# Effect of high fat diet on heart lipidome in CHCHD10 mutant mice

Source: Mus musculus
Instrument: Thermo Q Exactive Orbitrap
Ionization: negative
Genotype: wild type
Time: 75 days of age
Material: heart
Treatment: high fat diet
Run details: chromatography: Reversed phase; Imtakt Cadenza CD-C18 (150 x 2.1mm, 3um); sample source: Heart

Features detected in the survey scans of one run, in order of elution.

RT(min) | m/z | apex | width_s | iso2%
0.14 | 320.887 | 8.4e4 | 16 | -
0.16 | 305.083 | 3.8e4 | 5 | -
1.22 | 242.944 | 4.7e4 | 95 | -
1.62 | 304.915 | 1.1e5 | 101 | -
1.78 | 687.052 | 5.1e5 | 6 | 9
1.78 | 703.018 | 2.4e5 | 7 | -
1.78 | 709.034 | 1.6e5 | 8 | 11
1.78 | 718.989 | 9.1e4 | 6 | -
1.78 | 720.990 | 9.0e4 | 6 | -
1.78 | 690.029 | 8.3e4 | 5 | -
1.78 | 771.005 | 7.6e4 | 6 | -
1.78 | 696.045 | 5.4e4 | 5 | -
1.78 | 717.984 | 5.3e4 | 6 | -
1.78 | 712.010 | 4.9e4 | 5 | -
1.80 | 628.057 | 2.8e5 | 8 | -
1.80 | 730.090 | 1.2e5 | 6 | -
1.80 | 580.048 | 8.5e4 | 5 | -
1.80 | 806.133 | 7.6e4 | 7 | -
1.80 | 297.153 | 7.0e4 | 107 | -
1.80 | 670.049 | 6.3e4 | 5 | -
1.80 | 622.094 | 4.6e4 | 8 | -
1.80 | 722.985 | 4.2e4 | 6 | -
1.80 | 782.136 | 4.0e4 | 6 | -
1.82 | 565.048 | 4.9e5 | 6 | -
1.82 | 613.140 | 3.0e5 | 6 | -
1.82 | 325.185 | 1.9e5 | 100 | -
1.82 | 332.031 | 1.7e5 | 10 | -
1.82 | 560.081 | 9.9e4 | 6 | -
1.82 | 629.135 | 9.9e4 | 5 | -
1.82 | 618.086 | 7.1e4 | 5 | -
1.82 | 233.155 | 6.8e4 | 103 | -
1.82 | 989.321 | 6.4e4 | 6 | -
1.82 | 315.033 | 5.8e4 | 7 | -
1.82 | 555.088 | 5.5e4 | 7 | -
1.82 | 535.038 | 4.7e4 | 4 | -
1.82 | 354.061 | 4.6e4 | 6 | -
1.82 | 536.070 | 4.1e4 | 5 | -
1.84 | 533.106 | 5.3e5 | 7 | -
1.84 | 324.087 | 4.8e5 | 5 | -
1.84 | 333.059 | 4.2e5 | 5 | -
1.84 | 1009.166 | 4.2e5 | 5 | -
1.84 | 542.071 | 4.0e5 | 6 | -
1.84 | 728.153 | 3.3e5 | 5 | -
1.84 | 445.053 | 2.9e5 | 6 | -
1.84 | 336.016 | 2.7e5 | 7 | -
1.84 | 536.115 | 2.6e5 | 5 | -
1.84 | 574.060 | 2.5e5 | 6 | -
1.84 | 311.169 | 2.2e5 | 102 | -
1.84 | 239.034 | 2.1e5 | 6 | -
1.84 | 686.144 | 2.1e5 | 6 | -
1.84 | 476.014 | 1.8e5 | 5 | -
1.84 | 325.015 | 1.8e5 | 6 | -
1.84 | 556.049 | 1.8e5 | 6 | -
1.84 | 339.200 | 1.4e5 | 11 | -
1.84 | 362.876 | 8.9e4 | 6 | -
1.84 | 428.027 | 8.8e4 | 6 | -
1.84 | 683.080 | 8.6e4 | 5 | -
1.84 | 293.176 | 8.5e4 | 78 | -
1.84 | 588.076 | 8.2e4 | 5 | -
1.84 | 430.032 | 6.5e4 | 5 | -
1.84 | 405.074 | 6.2e4 | 4 | -
1.84 | 1266.987 | 5.5e4 | 108 | -
1.84 | 290.172 | 5.4e4 | 5 | -
1.84 | 468.033 | 4.9e4 | 5 | -
1.86 | 337.078 | 4.7e5 | 5 | -
1.86 | 324.094 | 4.1e5 | 6 | -
1.86 | 254.034 | 2.7e5 | 7 | -
1.86 | 270.028 | 2.3e5 | 7 | -
1.86 | 799.062 | 1.8e5 | 5 | -
1.86 | 665.215 | 1.4e5 | 6 | -
1.86 | 711.221 | 1.4e5 | 6 | -
1.86 | 611.146 | 1.3e5 | 7 | -
1.86 | 298.070 | 1.2e5 | 5 | -
1.86 | 322.045 | 1.0e5 | 6 | -
1.86 | 1466.975 | 9.5e4 | 111 | -
1.86 | 219.015 | 7.3e4 | 65 | -
1.86 | 366.026 | 6.8e4 | 6 | -
1.86 | 230.151 | 6.3e4 | 5 | -
1.88 | 225.099 | 3.1e5 | 8 | -
1.88 | 325.108 | 2.8e5 | 5 | -
1.88 | 229.012 | 2.6e5 | 12 | -
1.88 | 252.066 | 2.5e5 | 3 | -
1.88 | 300.038 | 2.3e5 | 7 | -
1.88 | 236.024 | 1.2e5 | 3 | -
1.88 | 503.163 | 1.1e5 | 6 | -
1.88 | 274.178 | 7.0e4 | 3 | -
1.88 | 624.013 | 3.9e4 | 5 | -
1.90 | 513.979 | 4.3e5 | 6 | -
1.90 | 482.031 | 3.9e5 | 5 | -
1.90 | 519.987 | 3.8e5 | 5 | -
1.90 | 452.000 | 3.3e5 | 6 | -
1.90 | 369.022 | 2.4e5 | 6 | -
1.90 | 436.026 | 2.2e5 | 6 | -
1.90 | 368.038 | 2.0e5 | 5 | -
1.90 | 238.994 | 1.5e5 | 5 | -
1.90 | 633.129 | 1.3e5 | 3 | -
1.90 | 504.013 | 1.3e5 | 6 | -
1.90 | 307.115 | 1.1e5 | 5 | -
1.90 | 746.063 | 6.5e4 | 5 | -
1.90 | 300.049 | 4.9e4 | 6 | -
1.90 | 1566.968 | 4.4e4 | 109 | -
1.90 | 644.032 | 4.4e4 | 9 | -
1.92 | 384.996 | 3.0e5 | 7 | -
1.92 | 487.976 | 2.6e5 | 5 | -
1.92 | 280.909 | 2.5e5 | 5 | -
1.92 | 264.935 | 2.5e5 | 5 | -
1.92 | 387.115 | 2.0e5 | 10 | -
1.92 | 344.033 | 1.9e5 | 9 | -
1.92 | 328.059 | 1.7e5 | 9 | -
1.92 | 214.049 | 1.6e5 | 9 | -
1.92 | 244.046 | 1.6e5 | 6 | -
1.92 | 341.085 | 1.4e5 | 6 | -
1.92 | 551.933 | 1.4e5 | 6 | -
1.92 | 206.103 | 1.3e5 | 9 | -
1.92 | 531.065 | 1.3e5 | 13 | -
1.92 | 270.062 | 1.2e5 | 8 | -
1.92 | 514.107 | 1.1e5 | 5 | -
1.92 | 466.015 | 1.0e5 | 6 | -
1.94 | 313.113 | 5.1e5 | 5 | -
1.94 | 229.023 | 4.8e5 | 10 | -
1.94 | 218.994 | 3.4e5 | 7 | -
1.94 | 566.985 | 2.9e5 | 6 | -
1.94 | 256.046 | 2.8e5 | 6 | -
1.94 | 357.089 | 2.7e5 | 12 | -
1.94 | 582.960 | 2.5e5 | 7 | -
1.94 | 265.048 | 2.2e5 | 7 | -
1.94 | 203.021 | 2.1e5 | 8 | -
1.94 | 427.905 | 2.1e5 | 6 | -
1.94 | 251.989 | 1.9e5 | 8 | -
1.94 | 379.083 | 1.6e5 | 8 | -
1.94 | 539.139 | 1.6e5 | 6 | -
1.94 | 341.109 | 1.5e5 | 9 | -
1.94 | 241.961 | 1.3e5 | 5 | -
1.94 | 399.100 | 1.2e5 | 9 | -
1.94 | 297.011 | 1.1e5 | 8 | -
1.94 | 530.081 | 1.1e5 | 9 | -
1.94 | 481.989 | 1.1e5 | 13 | -
1.94 | 282.011 | 1.0e5 | 8 | -
1.94 | 433.960 | 8.8e4 | 7 | -
1.94 | 230.007 | 8.0e4 | 9 | -
1.96 | 377.086 | 5.3e5 | 6 | -
1.96 | 258.075 | 4.8e5 | 7 | -
1.96 | 438.927 | 4.3e5 | 7 | -
1.96 | 323.089 | 4.2e5 | 7 | -
1.96 | 359.918 | 3.7e5 | 8 | -
1.96 | 418.869 | 3.4e5 | 6 | -
1.96 | 361.021 | 3.4e5 | 7 | -
1.96 | 333.977 | 3.3e5 | 8 | -
1.96 | 428.898 | 3.2e5 | 6 | -
1.96 | 493.931 | 3.2e5 | 5 | -
1.96 | 522.889 | 3.1e5 | 6 | -
1.96 | 583.837 | 3.0e5 | 5 | -
1.96 | 577.014 | 3.0e5 | 7 | -
1.96 | 581.841 | 3.0e5 | 5 | -
1.96 | 349.889 | 2.8e5 | 7 | -
1.96 | 444.982 | 2.7e5 | 7 | -
1.96 | 362.908 | 2.7e5 | 5 | -
1.96 | 315.025 | 2.7e5 | 6 | -
1.96 | 404.930 | 2.6e5 | 6 | -
1.96 | 436.840 | 2.6e5 | 3 | -
1.96 | 420.867 | 2.5e5 | 5 | -
1.96 | 343.944 | 2.5e5 | 7 | -
1.96 | 302.052 | 2.5e5 | 10 | -
1.96 | 434.843 | 2.5e5 | 5 | -
1.96 | 203.995 | 2.3e5 | 6 | -
1.96 | 567.865 | 2.3e5 | 3 | -
1.96 | 350.992 | 2.3e5 | 7 | -
1.96 | 506.914 | 2.2e5 | 6 | -
1.96 | 565.866 | 2.1e5 | 5 | -
1.96 | 496.886 | 2.1e5 | 5 | -
1.96 | 222.098 | 2.1e5 | 9 | -
1.96 | 412.924 | 2.1e5 | 5 | -
1.96 | 597.814 | 2.1e5 | 3 | -
1.96 | 285.113 | 2.0e5 | 7 | -
1.96 | 512.860 | 2.0e5 | 6 | -
1.96 | 430.895 | 1.9e5 | 6 | -
1.96 | 443.879 | 1.9e5 | 6 | -
1.96 | 434.953 | 1.8e5 | 6 | -
1.96 | 375.892 | 1.8e5 | 7 | -
1.96 | 529.935 | 1.7e5 | 6 | -
1.96 | 365.991 | 1.7e5 | 5 | -
1.96 | 531.933 | 1.7e5 | 5 | -
1.96 | 365.863 | 1.6e5 | 5 | -
1.96 | 449.031 | 1.6e5 | 7 | -
1.96 | 729.957 | 1.6e5 | 6 | -
1.96 | 376.020 | 1.5e5 | 7 | -
1.96 | 429.008 | 1.5e5 | 5 | -
1.96 | 514.857 | 1.5e5 | 6 | -
1.96 | 439.055 | 1.4e5 | 5 | -
1.96 | 257.935 | 1.4e5 | 5 | -
1.96 | 538.864 | 1.3e5 | 6 | -
1.96 | 267.963 | 1.3e5 | 7 | -
1.96 | 512.969 | 1.3e5 | 7 | -
1.96 | 381.965 | 1.3e5 | 6 | -
1.96 | 440.925 | 1.3e5 | 7 | -
1.96 | 568.984 | 1.2e5 | 7 | -
1.96 | 459.982 | 1.2e5 | 6 | -
1.96 | 224.959 | 1.1e5 | 6 | -
1.96 | 803.020 | 1.0e5 | 5 | -
1.96 | 494.037 | 7.8e4 | 7 | -
1.96 | 299.097 | 7.7e4 | 8 | -
1.96 | 391.994 | 7.2e4 | 8 | -
1.98 | 491.934 | 5.3e5 | 6 | -
1.98 | 346.972 | 5.2e5 | 8 | -
1.98 | 354.966 | 5.1e5 | 7 | -
1.98 | 656.024 | 4.0e5 | 7 | -
1.98 | 618.067 | 3.9e5 | 6 | -
1.98 | 517.937 | 3.8e5 | 6 | -
1.98 | 513.962 | 3.7e5 | 6 | -
1.98 | 533.911 | 3.7e5 | 6 | -
1.98 | 671.998 | 3.7e5 | 7 | -
1.98 | 581.019 | 3.6e5 | 6 | -
1.98 | 670.879 | 3.5e5 | 5 | -
1.98 | 283.114 | 3.4e5 | 7 | -
1.98 | 452.138 | 3.3e5 | 5 | -
1.98 | 455.029 | 3.3e5 | 6 | -
1.98 | 501.963 | 3.3e5 | 6 | -
1.98 | 654.905 | 3.2e5 | 5 | -
1.98 | 493.968 | 3.2e5 | 6 | -
1.98 | 296.021 | 3.1e5 | 8 | -
1.98 | 410.127 | 3.1e5 | 5 | -
1.98 | 366.965 | 3.1e5 | 6 | -
1.98 | 293.078 | 3.1e5 | 8 | -
1.98 | 523.991 | 3.1e5 | 6 | -
1.98 | 243.966 | 3.1e5 | 9 | -
1.98 | 346.934 | 2.9e5 | 5 | -
1.98 | 314.088 | 2.9e5 | 8 | -
1.98 | 318.003 | 2.9e5 | 7 | -
1.98 | 565.045 | 2.8e5 | 6 | -
1.98 | 328.963 | 2.7e5 | 6 | -
1.98 | 338.992 | 2.7e5 | 6 | -
1.98 | 497.988 | 2.6e5 | 7 | -
1.98 | 358.093 | 2.6e5 | 8 | -
1.98 | 370.940 | 2.5e5 | 7 | -
1.98 | 743.944 | 2.5e5 | 6 | -
1.98 | 454.901 | 2.5e5 | 7 | -
1.98 | 424.056 | 2.5e5 | 6 | -
1.98 | 672.877 | 2.5e5 | 6 | -
1.98 | 515.959 | 2.5e5 | 5 | -
1.98 | 422.953 | 2.4e5 | 6 | -
1.98 | 491.980 | 2.3e5 | 6 | -
1.98 | 686.853 | 2.3e5 | 3 | -
1.98 | 564.998 | 2.2e5 | 5 | -
1.98 | 476.006 | 2.2e5 | 5 | -
1.98 | 539.966 | 2.2e5 | 6 | -
1.98 | 519.934 | 2.2e5 | 6 | -
1.98 | 406.938 | 2.2e5 | 7 | -
1.98 | 569.907 | 2.2e5 | 8 | -
1.98 | 508.017 | 2.2e5 | 5 | -
1.98 | 528.943 | 2.0e5 | 6 | -
1.98 | 509.943 | 2.0e5 | 6 | -
1.98 | 444.872 | 2.0e5 | 8 | -
1.98 | 628.177 | 2.0e5 | 6 | -
1.98 | 460.956 | 1.9e5 | 6 | -
1.98 | 656.902 | 1.9e5 | 5 | -
1.98 | 761.914 | 1.9e5 | 5 | -
1.98 | 781.038 | 1.9e5 | 5 | -
1.98 | 884.931 | 1.8e5 | 3 | -
1.98 | 601.898 | 1.7e5 | 5 | -
1.98 | 585.925 | 1.7e5 | 5 | -
1.98 | 646.048 | 1.7e5 | 5 | -
1.98 | 461.084 | 1.7e5 | 5 | -
1.98 | 607.953 | 1.6e5 | 6 | -
1.98 | 477.994 | 1.6e5 | 5 | -
1.98 | 591.870 | 1.6e5 | 7 | -
1.98 | 260.072 | 1.6e5 | 7 | -
1.98 | 446.084 | 1.6e5 | 5 | -
1.98 | 480.974 | 1.5e5 | 7 | -
1.98 | 585.881 | 1.5e5 | 7 | -
1.98 | 345.046 | 1.5e5 | 6 | -
1.98 | 528.963 | 1.5e5 | 5 | -
1.98 | 515.081 | 1.5e5 | 10 | -
1.98 | 475.958 | 1.5e5 | 5 | -
1.98 | 575.895 | 1.4e5 | 5 | -
1.98 | 592.988 | 1.4e5 | 9 | -
1.98 | 553.933 | 1.4e5 | 10 | -
1.98 | 640.050 | 1.4e5 | 5 | -
1.98 | 284.099 | 1.4e5 | 5 | -
1.98 | 444.033 | 1.3e5 | 15 | -
1.98 | 337.054 | 1.3e5 | 7 | -
1.98 | 477.058 | 1.3e5 | 6 | -
1.98 | 745.936 | 1.3e5 | 6 | -
1.98 | 518.914 | 1.3e5 | 5 | -
1.98 | 311.014 | 1.2e5 | 7 | -
1.98 | 219.978 | 1.2e5 | 5 | -
1.98 | 279.027 | 1.2e5 | 7 | -
1.98 | 535.909 | 1.2e5 | 5 | -
1.98 | 922.886 | 1.2e5 | 5 | -
1.98 | 732.877 | 1.2e5 | 7 | -
1.98 | 315.072 | 1.0e5 | 7 | -
2.00 | 543.062 | 5.2e5 | 5 | -
2.00 | 456.002 | 5.2e5 | 7 | -
2.00 | 451.946 | 4.8e5 | 6 | -
2.00 | 430.044 | 4.5e5 | 6 | -
2.00 | 259.940 | 4.3e5 | 9 | -
2.00 | 385.148 | 4.2e5 | 7 | -
2.00 | 543.016 | 4.0e5 | 5 | -
2.00 | 630.122 | 4.0e5 | 3 | -
2.00 | 505.107 | 3.6e5 | 6 | -
2.00 | 721.961 | 3.6e5 | 5 | -
2.00 | 603.001 | 3.6e5 | 6 | -
2.00 | 699.979 | 3.5e5 | 5 | -
2.00 | 737.934 | 3.5e5 | 5 | -
2.00 | 381.110 | 3.3e5 | 8 | -
2.00 | 684.005 | 3.3e5 | 5 | -
2.00 | 662.023 | 3.3e5 | 5 | -
2.00 | 668.077 | 3.2e5 | 5 | -
2.00 | 299.088 | 3.1e5 | 8 | -
2.00 | 303.050 | 3.1e5 | 6 | -
2.00 | 411.993 | 3.1e5 | 6 | -
2.00 | 472.055 | 2.7e5 | 7 | -
2.00 | 797.012 | 2.6e5 | 5 | -
2.00 | 376.994 | 2.6e5 | 6 | -
2.00 | 618.976 | 2.5e5 | 5 | -
2.00 | 351.035 | 2.4e5 | 8 | -
2.00 | 527.088 | 2.3e5 | 5 | -
2.00 | 690.059 | 2.3e5 | 5 | -
2.00 | 652.103 | 2.1e5 | 5 | -
2.00 | 371.132 | 2.1e5 | 7 | -
2.00 | 471.988 | 2.1e5 | 5 | -
2.00 | 414.070 | 1.9e5 | 7 | -
2.00 | 759.057 | 1.9e5 | 6 | -
2.00 | 846.975 | 1.9e5 | 6 | -
2.00 | 706.033 | 1.9e5 | 6 | -
2.00 | 587.027 | 1.9e5 | 6 | -
2.00 | 831.048 | 1.9e5 | 5 | -
2.00 | 396.018 | 1.8e5 | 5 | -
2.00 | 414.960 | 1.8e5 | 7 | -
2.00 | 787.037 | 1.8e5 | 3 | -
2.00 | 510.011 | 1.7e5 | 7 | -
2.00 | 511.162 | 1.7e5 | 3 | -
2.00 | 431.091 | 1.7e5 | 6 | -
2.00 | 824.993 | 1.6e5 | 6 | -
2.00 | 462.058 | 1.6e5 | 5 | -
2.00 | 739.931 | 1.5e5 | 3 | -
2.00 | 765.972 | 1.5e5 | 7 | -
2.00 | 906.913 | 1.5e5 | 5 | -
2.00 | 716.903 | 1.5e5 | 6 | -
2.00 | 310.126 | 1.4e5 | 9 | -
2.00 | 721.100 | 1.3e5 | 7 | -
2.00 | 384.037 | 1.3e5 | 9 | -
2.00 | 295.001 | 1.3e5 | 7 | -
2.00 | 325.032 | 1.2e5 | 6 | -
2.00 | 268.071 | 1.0e5 | 5 | -
2.00 | 433.057 | 1.0e5 | 7 | -
2.00 | 221.984 | 9.6e4 | 8 | -
2.00 | 596.086 | 9.3e4 | 7 | -
2.02 | 336.091 | 5.1e5 | 6 | -
2.02 | 289.068 | 4.2e5 | 9 | -
2.02 | 382.101 | 2.5e5 | 13 | -
2.02 | 329.086 | 2.4e5 | 9 | -
2.02 | 282.085 | 2.4e5 | 9 | -
2.02 | 308.099 | 2.2e5 | 6 | -
2.02 | 335.061 | 2.2e5 | 8 | -
2.02 | 280.011 | 2.1e5 | 6 | -
2.02 | 225.062 | 2.1e5 | 10 | -
2.02 | 422.911 | 1.8e5 | 6 | -
2.02 | 273.146 | 1.5e5 | 8 | -
2.02 | 326.125 | 1.2e5 | 7 | -
2.02 | 291.006 | 9.7e4 | 3 | -
2.02 | 214.033 | 9.2e4 | 10 | -
2.04 | 395.132 | 5.3e5 | 7 | -
2.04 | 316.034 | 3.1e5 | 5 | -
2.04 | 389.132 | 2.6e5 | 8 | -
2.04 | 228.994 | 2.2e5 | 7 | -
2.04 | 372.105 | 2.0e5 | 6 | -
2.04 | 208.986 | 1.7e5 | 14 | -
2.04 | 295.985 | 1.7e5 | 7 | -
2.04 | 397.159 | 1.4e5 | 6 | -
2.04 | 362.121 | 1.4e5 | 6 | -
2.04 | 462.192 | 1.3e5 | 8 | -
2.04 | 473.066 | 1.0e5 | 7 | -
2.04 | 436.099 | 7.9e4 | 5 | -
2.06 | 287.002 | 3.1e5 | 7 | -
2.06 | 298.024 | 2.4e5 | 8 | -
2.06 | 248.040 | 1.7e5 | 5 | -
2.06 | 265.019 | 1.1e5 | 6 | -
2.06 | 355.076 | 9.5e4 | 5 | -
2.06 | 228.064 | 8.6e4 | 14 | -
2.06 | 277.974 | 8.4e4 | 6 | -
2.06 | 514.285 | 7.6e4 | 7 | -
2.06 | 533.106 | 7.5e4 | 11 | -
2.06 | 319.094 | 6.0e4 | 5 | -
2.06 | 413.143 | 5.7e4 | 6 | -
2.07 | 485.201 | 1.0e5 | 8 | -
2.07 | 364.067 | 7.7e4 | 6 | -
2.07 | 209.067 | 7.3e4 | 5 | -
2.07 | 295.067 | 5.6e4 | 6 | -
2.07 | 331.115 | 4.3e4 | 4 | -
2.07 | 559.068 | 4.2e4 | 18 | -
2.07 | 407.100 | 4.1e4 | 6 | -
2.09 | 263.041 | 4.2e5 | 12 | -
2.09 | 236.021 | 4.1e5 | 8 | -
2.09 | 258.050 | 1.9e5 | 7 | -
2.09 | 454.139 | 1.7e5 | 7 | -
2.09 | 309.047 | 1.5e5 | 6 | -
2.09 | 361.089 | 1.4e5 | 7 | -
2.09 | 332.097 | 1.3e5 | 6 | -
2.09 | 257.076 | 1.0e5 | 11 | -
2.09 | 611.146 | 8.5e4 | 41 | -
